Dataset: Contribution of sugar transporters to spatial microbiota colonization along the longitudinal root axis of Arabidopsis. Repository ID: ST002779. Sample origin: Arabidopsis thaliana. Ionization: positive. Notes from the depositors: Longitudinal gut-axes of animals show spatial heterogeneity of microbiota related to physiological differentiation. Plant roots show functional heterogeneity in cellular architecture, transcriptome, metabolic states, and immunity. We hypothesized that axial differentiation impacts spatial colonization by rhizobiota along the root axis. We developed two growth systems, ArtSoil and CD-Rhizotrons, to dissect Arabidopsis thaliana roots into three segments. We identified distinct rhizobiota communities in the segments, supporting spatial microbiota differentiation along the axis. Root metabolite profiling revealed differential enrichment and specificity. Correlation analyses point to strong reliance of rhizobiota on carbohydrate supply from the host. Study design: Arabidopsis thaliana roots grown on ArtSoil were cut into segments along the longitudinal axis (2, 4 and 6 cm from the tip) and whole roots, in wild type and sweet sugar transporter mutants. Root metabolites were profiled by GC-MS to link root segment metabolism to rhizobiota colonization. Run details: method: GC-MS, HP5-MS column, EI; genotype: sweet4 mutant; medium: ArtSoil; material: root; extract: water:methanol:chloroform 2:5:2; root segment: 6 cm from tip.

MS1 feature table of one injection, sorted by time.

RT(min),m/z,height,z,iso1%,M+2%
13.27,142.0,3.4e3,-,-,-
13.27,88.0,3.0e3,-,-,-
13.27,64.0,2.4e3,-,-,-
13.27,62.0,2.0e3,-,-,-
13.27,76.0,9.5e3,-,-,-
13.27,63.0,4.2e3,-,-,-
13.27,99.0,2.6e3,-,-,-
13.27,141.0,1.3e3,-,-,-
13.28,174.1,7.0e3,-,-,-
13.30,257.1,1.4e3,-,-,-
13.34,217.1,4.3e3,-,-,-
13.34,302.1,1.7e3,-,-,-
13.35,392.1,3.3e3,1,37,18
13.35,276.0,1.3e3,-,-,-
13.37,271.2,1.9e3,-,-,-
13.38,295.0,1.9e3,1,30,16
13.39,305.1,2.0e3,-,-,-
13.41,218.0,1.7e3,-,-,-
13.41,205.1,7.8e3,1,24,-
13.41,217.1,6.0e3,-,-,-
13.41,189.0,2.1e3,-,-,-
13.41,333.1,1.5e3,-,-,-
13.42,394.1,2.3e3,1,36,-
13.42,319.1,1.5e3,1,35,-
13.42,116.0,9.9e3,-,-,-
13.42,161.0,4.0e3,1,19,-
13.42,104.0,2.6e3,-,-,-
13.42,88.0,2.4e3,-,-,-
13.42,145.1,1.3e3,-,-,-
13.43,144.9,1.3e3,-,-,-
13.43,345.1,1.5e3,-,-,-
13.43,66.9,1.6e3,-,-,-
13.43,243.0,1.3e3,-,-,-
13.48,173.0,2.6e3,-,-,-
13.48,259.1,7.9e3,1,26,19
13.48,349.2,7.0e3,1,30,15
13.48,231.1,4.9e3,-,-,-
13.49,159.0,2.7e3,-,-,-
13.49,187.0,1.7e3,-,-,-
13.50,171.1,9.1e3,-,-,-
